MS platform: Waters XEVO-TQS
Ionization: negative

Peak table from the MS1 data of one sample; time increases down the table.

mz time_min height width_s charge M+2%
169.415 6.46 2.6e6 41 - -
674.392 6.49 9.5e6 8 - -
183.182 6.49 7.3e6 24 - -
182.926 6.49 6.6e6 10 - -
393.204 6.49 6.5e6 12 - -
353.443 6.49 6.4e6 8 - -
393.140 6.49 6.0e6 12 - -
393.076 6.49 5.5e6 14 - -
392.820 6.49 5.4e6 12 - -
183.246 6.49 5.2e6 12 - -
353.507 6.49 5.1e6 10 - -
393.012 6.49 5.1e6 12 - -
352.803 6.49 4.9e6 12 - -
675.096 6.49 4.6e6 10 - -
353.251 6.49 4.5e6 24 - -
393.268 6.49 4.2e6 14 - -
393.396 6.49 4.0e6 12 - -
352.995 6.49 4.0e6 22 - -
336.668 6.49 3.8e6 14 - -
352.739 6.49 3.1e6 22 - -
393.525 6.49 3.0e6 12 - -
365.289 6.49 2.5e6 8 - -
328.472 6.53 9.8e6 8 - -
674.456 6.53 7.5e6 10 - -
392.948 6.53 6.6e6 10 - -
393.332 6.53 5.4e6 12 - -
392.884 6.53 5.4e6 14 - -
168.454 6.53 5.2e6 39 - -
393.460 6.53 3.8e6 12 - -
392.692 6.53 3.2e6 10 - -
168.518 6.56 9.4e6 20 - -
135.795 6.56 3.1e6 100 - -
316.819 6.56 2.2e6 29 - -
169.158 6.59 8.0e6 41 - -
392.756 6.59 4.0e6 14 - -
316.755 6.59 1.9e6 8 - -
169.222 6.63 6.7e6 55 - -
232.938 6.63 5.0e6 12 - -
230.888 6.63 2.4e6 10 - -
168.966 6.66 9.4e6 47 - -
168.838 6.66 8.3e6 47 - -
233.066 6.66 5.1e6 12 - -
233.130 6.66 4.0e6 14 - -
234.410 6.66 3.8e6 8 - -
247.281 6.66 3.5e6 39 - -
212.831 6.66 2.4e6 16 - -
249.330 6.66 2.4e6 8 - -
168.902 6.70 9.8e6 41 - -
168.582 6.70 8.6e6 39 - -
169.094 6.70 8.5e6 53 - -
136.243 6.70 3.1e6 102 - -
341.662 6.73 9.7e6 8 - -
341.726 6.73 9.5e6 10 - -
342.110 6.73 9.4e6 6 - -
342.302 6.73 8.8e6 8 - -
341.982 6.73 8.5e6 6 - -
367.209 6.73 8.1e6 10 - -
168.646 6.73 8.0e6 45 - -
342.367 6.73 7.3e6 8 - -
342.046 6.73 7.0e6 10 - -
424.257 6.73 5.8e6 14 - -
424.065 6.73 5.6e6 14 - -
250.098 6.73 2.8e6 24 - -
176.331 6.73 2.6e6 29 - -
424.193 6.76 7.4e6 10 - -
424.385 6.76 7.2e6 8 - -
424.129 6.76 7.1e6 10 - -
424.001 6.76 6.8e6 10 - -
423.937 6.76 6.8e6 10 - -
424.321 6.76 6.6e6 10 - -
147.322 6.76 4.9e6 37 - -
176.715 6.76 4.0e6 57 - -
158.784 6.76 3.6e6 12 - -
135.987 6.76 3.3e6 20 - -
136.115 6.76 3.3e6 53 - -
136.051 6.76 3.1e6 18 - -
407.162 6.76 2.9e6 12 - -
455.181 6.76 2.8e6 43 - -
146.489 6.80 9.1e6 49 - -
305.294 6.80 8.8e6 18 - -
175.434 6.80 8.3e6 24 - -
434.949 6.80 5.1e6 14 - -
175.690 6.80 4.3e6 16 - -
434.693 6.80 4.0e6 18 - -
175.818 6.80 3.8e6 29 - -
176.843 6.80 3.7e6 67 - -
175.754 6.80 3.7e6 20 - -
599.168 6.80 3.6e6 8 - -
158.912 6.80 3.0e6 10 - -
440.904 6.80 2.9e6 16 - -
175.882 6.80 2.8e6 24 - -
435.205 6.80 2.7e6 12 - -
249.394 6.80 2.7e6 31 - -
423.873 6.83 7.5e6 12 - -
434.821 6.83 4.3e6 18 - -
423.617 6.83 3.5e6 18 - -
176.971 6.83 3.2e6 45 - -
159.169 6.83 2.7e6 20 - -
146.425 6.87 7.7e6 41 - -
434.501 6.87 4.6e6 14 - -
146.361 6.87 4.6e6 27 - -
435.013 6.87 4.4e6 16 - -
434.565 6.87 4.2e6 10 - -
434.885 6.87 3.9e6 14 - -
176.779 6.87 3.6e6 45 - -
176.395 6.87 3.2e6 20 - -
161.602 6.87 3.1e6 31 - -
434.757 6.87 2.8e6 16 - -
245.744 6.87 2.3e6 18 - -
136.307 6.90 6.3e6 57 - -
175.498 6.90 3.3e6 24 - -
176.523 6.90 3.1e6 45 - -
245.872 6.90 3.0e6 33 - -
161.794 6.90 2.9e6 31 - -
161.922 6.90 2.8e6 31 - -
147.258 6.93 8.0e6 41 - -
304.333 6.93 4.1e6 16 - -
353.059 6.97 9.2e6 10 - -
353.123 6.97 7.1e6 22 - -
353.315 6.97 6.9e6 12 - -
353.187 6.97 6.6e6 22 - -
353.379 6.97 6.2e6 10 - -
233.194 6.97 5.9e6 82 - -
352.867 6.97 5.7e6 24 - -
305.358 6.97 5.3e6 20 - -
176.907 6.97 4.1e6 59 - -
177.099 6.97 3.4e6 24 - -
161.730 6.97 3.4e6 29 - -
176.587 6.97 3.1e6 49 - -
161.858 6.97 3.0e6 41 - -
230.568 7.00 9.3e6 20 - -
234.282 7.00 9.2e6 18 - -
236.716 7.00 5.7e6 22 - -
231.145 7.00 4.6e6 73 - -
236.395 7.00 4.2e6 20 - -
230.248 7.00 4.2e6 16 - -
322.710 7.00 3.2e6 14 - -
122.026 7.00 2.9e6 24 - -
235.115 7.04 8.0e6 20 - -
234.218 7.04 7.1e6 16 - -
137.204 7.04 6.0e6 63 - -
236.331 7.04 4.5e6 69 - -
237.036 7.04 4.5e6 22 - -
161.538 7.04 4.0e6 29 - -
176.651 7.04 3.1e6 49 - -
161.666 7.04 2.8e6 16 - -
276.480 7.04 2.7e6 35 - -
137.139 7.07 9.1e6 82 - -
136.435 7.07 8.8e6 104 - -
134.258 7.07 6.6e6 33 - -
322.902 7.07 3.2e6 20 - -
121.834 7.07 2.5e6 20 - -
276.416 7.07 2.1e6 14 - -
122.090 7.07 1.9e6 16 - -
161.986 7.10 2.9e6 24 - -
137.268 7.10 2.6e6 37 - -
327.256 7.10 2.1e6 12 - -
136.371 7.14 8.3e6 106 - -
230.312 7.14 8.0e6 20 - -
225.189 7.14 4.5e6 73 - -
177.035 7.14 3.6e6 55 - -
276.864 7.14 3.1e6 20 - -
233.130 7.17 9.4e6 20 - -
132.273 7.17 6.4e6 53 - -
278.401 7.17 3.3e6 20 - -
233.258 7.17 3.0e6 22 - -
190.739 7.21 2.8e6 18 - -
250.162 7.27 2.3e6 14 - -
133.297 7.31 4.2e6 80 - -
61.635 7.31 2.8e6 18 - -
179.404 7.31 2.5e6 14 - -
338.589 7.38 3.0e6 12 - -
277.056 7.44 2.2e6 22 - -
236.587 7.48 6.0e6 82 - -
313.297 7.48 3.2e6 27 - -
122.154 7.48 2.7e6 37 - -
182.414 7.48 2.4e6 14 - -
231.017 7.51 8.9e6 65 - -
236.972 7.51 5.7e6 55 - -
237.100 7.51 4.7e6 37 - -
313.105 7.51 2.6e6 35 - -
283.011 7.51 2.6e6 16 - -
232.233 7.55 6.9e6 63 - -
313.169 7.55 2.7e6 27 - -
347.681 7.58 3.2e6 16 - -
236.267 7.61 3.4e6 33 - -
376.877 7.61 3.3e6 27 - -
347.809 7.61 2.5e6 20 - -
296.585 7.61 2.2e6 16 - -
345.632 7.65 2.3e6 14 - -
312.657 7.68 3.0e6 14 - -
237.164 7.68 2.4e6 14 - -
341.214 7.72 6.1e6 14 - -
230.248 7.72 5.2e6 49 - -
121.770 7.72 3.1e6 27 - -
176.587 7.72 2.6e6 10 - -
236.523 7.75 6.2e6 86 - -
135.282 7.78 7.0e6 35 - -
236.908 7.78 6.2e6 35 - -
160.193 7.78 5.5e6 27 - -
